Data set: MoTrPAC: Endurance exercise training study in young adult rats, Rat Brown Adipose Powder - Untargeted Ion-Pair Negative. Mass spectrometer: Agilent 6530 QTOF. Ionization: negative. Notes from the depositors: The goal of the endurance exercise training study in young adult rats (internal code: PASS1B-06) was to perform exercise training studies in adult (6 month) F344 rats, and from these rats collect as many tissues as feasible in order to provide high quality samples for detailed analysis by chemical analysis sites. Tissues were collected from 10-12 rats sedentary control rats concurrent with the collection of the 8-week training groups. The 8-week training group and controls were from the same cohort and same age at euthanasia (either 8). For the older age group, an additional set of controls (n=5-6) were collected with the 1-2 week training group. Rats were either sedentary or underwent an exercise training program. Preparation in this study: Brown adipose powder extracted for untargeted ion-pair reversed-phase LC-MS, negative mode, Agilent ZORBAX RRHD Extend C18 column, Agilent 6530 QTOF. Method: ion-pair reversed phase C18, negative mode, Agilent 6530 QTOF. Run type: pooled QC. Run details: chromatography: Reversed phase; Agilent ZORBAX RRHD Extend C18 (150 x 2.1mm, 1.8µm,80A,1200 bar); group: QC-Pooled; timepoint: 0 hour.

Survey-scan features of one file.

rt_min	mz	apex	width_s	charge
14.50	472.321	3.5e3	7	-
14.50	970.000	2.6e3	34	-
14.52	1074.004	2.7e3	15	-
14.52	1015.992	2.6e3	5	-
14.54	1044.294	8.0e3	7	1
14.54	388.232	6.7e3	5	-
14.54	291.186	4.8e3	4	-
14.54	1052.003	3.4e3	39	-
14.54	1066.274	3.2e3	6	-
14.54	1176.008	2.9e3	13	-
14.54	1160.981	2.3e3	6	-
14.55	564.295	8.0e3	5	-
14.55	498.325	2.9e3	5	-
14.55	756.225	2.2e3	4	-
14.57	581.313	4.9e3	5	-
14.57	611.360	4.4e3	11	-
14.57	295.218	2.7e3	9	-
14.57	501.301	2.4e3	5	-
14.59	683.234	8.1e3	4	1
14.59	768.208	5.3e3	4	1
14.59	283.230	3.7e3	5	-
14.59	974.257	3.4e3	9	1
14.59	853.183	3.3e3	4	-
14.59	299.145	2.8e3	9	-
14.59	938.157	2.5e3	4	-
14.59	1169.999	2.3e3	8	-
14.59	573.357	2.2e3	5	-
14.60	529.313	7.5e3	7	-
14.60	990.961	7.1e3	11	-
14.60	1075.946	5.0e3	9	-
14.60	1160.911	3.2e3	9	-
14.60	1140.016	2.6e3	10	-
14.60	1072.000	2.6e3	14	-
14.62	905.986	7.6e3	13	-
14.62	505.330	7.4e3	6	-
14.62	745.445	7.2e3	6	1
14.62	518.253	5.7e3	5	-
14.62	227.195	5.0e3	7	-
14.62	767.427	4.4e3	4	1
14.62	543.352	4.1e3	6	-
14.62	754.499	3.5e3	6	-
14.62	688.204	3.5e3	5	-
14.62	527.309	2.7e3	9	-
14.65	821.010	1.1e4	11	1
14.65	393.161	9.0e3	8	1
14.65	808.570	8.8e3	21	1
14.65	844.922	5.1e3	5	-
14.65	374.153	3.3e3	8	-
14.65	568.084	2.8e3	7	-
14.65	293.171	2.8e3	8	-
14.65	493.322	2.5e3	17	-
14.67	557.411	8.1e3	5	-
14.67	985.209	7.9e3	9	1
14.67	817.259	2.7e3	9	-
14.67	611.296	2.3e3	4	-
14.69	824.532	6.2e3	8	1
14.69	506.190	6.2e3	4	-
14.69	734.392	4.3e3	5	-
14.69	489.349	4.2e3	16	1
14.69	1020.304	4.1e3	5	1
14.69	680.247	4.1e3	5	-
14.69	685.413	3.0e3	4	-
14.69	906.986	2.3e3	16	-
14.69	565.316	2.2e3	8	-
14.70	900.233	1.1e4	9	1
14.70	1000.279	6.4e3	5	-
14.70	1070.183	6.2e3	9	1
14.70	568.256	4.9e3	4	-
14.70	1155.157	3.9e3	9	1
14.70	1064.431	3.9e3	8	-
14.70	1149.405	3.1e3	6	1
14.70	979.456	3.0e3	8	1
14.70	284.140	2.7e3	4	-
14.72	494.279	4.8e3	25	-
14.72	730.598	2.9e3	13	1
14.77	496.312	5.4e3	16	1
14.77	568.354	4.3e3	6	-
14.77	489.365	3.7e3	7	-
14.77	231.944	3.5e3	14	-
14.79	544.279	1.2e4	7	1
14.79	522.303	1.1e4	6	1
14.79	486.876	8.1e3	7	-
14.79	656.832	5.6e3	7	-
14.79	401.899	5.3e3	12	-
14.79	741.808	5.3e3	6	-
14.79	894.945	4.7e3	7	-
14.79	826.785	4.6e3	6	-
14.79	996.741	3.0e3	6	-
14.79	1046.346	2.8e3	6	1
14.79	714.237	2.3e3	4	-
14.79	822.611	2.2e3	34	-
14.80	555.278	1.1e4	3	-
14.80	557.428	6.2e3	9	-
14.80	491.323	2.2e3	7	-
14.82	570.324	2.6e3	10	-
14.84	323.185	9.7e3	7	-
14.84	694.230	3.4e3	11	-
14.84	637.350	2.5e3	8	-
14.85	653.301	1.1e4	9	1
14.85	411.164	9.9e3	11	-
14.85	531.274	7.7e3	6	-
14.85	387.239	6.7e3	5	-
14.85	502.283	5.0e3	5	-
14.85	920.025	4.0e3	14	-
14.85	561.357	3.3e3	47	-
14.85	535.241	3.3e3	6	-
14.85	933.427	2.9e3	4	-
14.85	659.343	2.6e3	11	-
14.87	603.350	1.2e4	3	-
14.87	826.470	8.0e3	3	1
14.87	976.306	7.9e3	5	-
14.87	552.332	7.6e3	7	1
14.87	557.386	6.7e3	3	1
14.87	378.157	3.7e3	4	-
14.87	669.295	2.6e3	8	-
14.87	653.373	2.3e3	4	-
14.89	561.256	9.3e3	5	-
14.89	531.347	7.6e3	5	1
14.89	566.330	6.8e3	6	-
14.89	592.252	5.0e3	7	1
14.89	802.469	4.8e3	5	1
14.89	660.349	4.2e3	6	-
14.89	1019.610	3.3e3	4	-
14.89	731.212	3.0e3	5	-
14.89	493.340	2.3e3	16	-
14.90	751.277	1.2e4	5	1
14.90	836.254	9.0e3	5	1
14.90	929.493	7.0e3	5	1
14.90	921.231	6.4e3	5	-
14.90	835.050	5.4e3	12	-
14.90	594.343	4.2e3	4	-
14.90	225.186	3.9e3	7	-
14.90	1014.471	3.8e3	6	1
14.92	665.095	1.2e4	12	1
14.92	750.072	9.7e3	11	1
14.92	367.216	9.4e3	5	-
14.92	407.188	6.4e3	11	1
14.92	1005.007	3.3e3	12	-
14.92	1099.448	3.2e3	4	1
14.92	1013.268	2.9e3	7	-
14.92	467.311	2.4e3	4	-
14.94	609.256	9.4e3	5	1
14.94	673.358	6.9e3	7	1
14.94	850.470	6.3e3	4	1
14.94	714.298	5.6e3	5	1
14.94	594.302	5.2e3	5	-
14.94	303.233	5.0e3	6	-
14.94	758.335	4.6e3	7	-
14.94	1026.323	4.5e3	7	1
14.94	928.291	4.5e3	10	1
14.94	843.313	4.0e3	10	-
14.94	835.513	3.9e3	4	1
14.94	652.380	3.8e3	7	-
14.94	435.211	3.8e3	5	-
14.94	552.274	3.8e3	5	-
14.94	944.942	3.6e3	6	-
14.94	977.493	3.2e3	5	-
14.94	779.211	2.9e3	12	-
14.94	297.243	2.8e3	12	-
14.94	852.584	2.6e3	7	-
14.94	509.322	2.5e3	4	-
14.94	436.253	2.3e3	4	-
14.94	872.453	2.2e3	7	-
14.94	506.350	2.2e3	5	-
14.95	972.372	8.6e3	5	1
14.95	811.515	8.5e3	4	1
14.95	892.516	5.2e3	5	-
14.95	706.285	3.2e3	5	-
14.95	833.496	3.1e3	4	-
14.95	161.093	2.9e3	5	-
14.95	205.084	2.6e3	6	-
14.95	799.277	2.5e3	4	1
14.95	884.253	2.4e3	4	-
14.97	528.276	6.4e3	6	-
14.97	953.494	5.5e3	4	1
14.97	411.243	5.2e3	5	1
14.97	1002.322	4.9e3	8	1
14.97	740.256	4.4e3	6	-
14.97	485.325	4.0e3	5	-
14.97	925.165	3.2e3	5	-
14.97	986.608	3.0e3	4	-
14.97	1038.473	2.6e3	5	-
14.97	825.235	2.4e3	4	-
14.98	860.254	1.2e4	5	1
14.98	775.276	1.1e4	5	1
14.98	1043.612	1.0e4	4	1
14.98	1148.653	9.5e3	4	1
14.98	526.293	8.1e3	6	1
14.98	670.234	7.9e3	6	1
14.98	945.232	6.3e3	6	1
14.98	755.211	5.9e3	5	1
14.98	687.325	5.6e3	6	1
14.98	482.348	5.3e3	5	1
14.98	684.351	4.7e3	5	-
14.98	840.188	4.2e3	5	-
14.98	1128.589	4.0e3	5	1
14.98	1030.209	4.0e3	5	1
14.98	1115.187	3.0e3	5	-
14.98	455.268	2.9e3	4	-
14.98	854.500	2.8e3	12	1
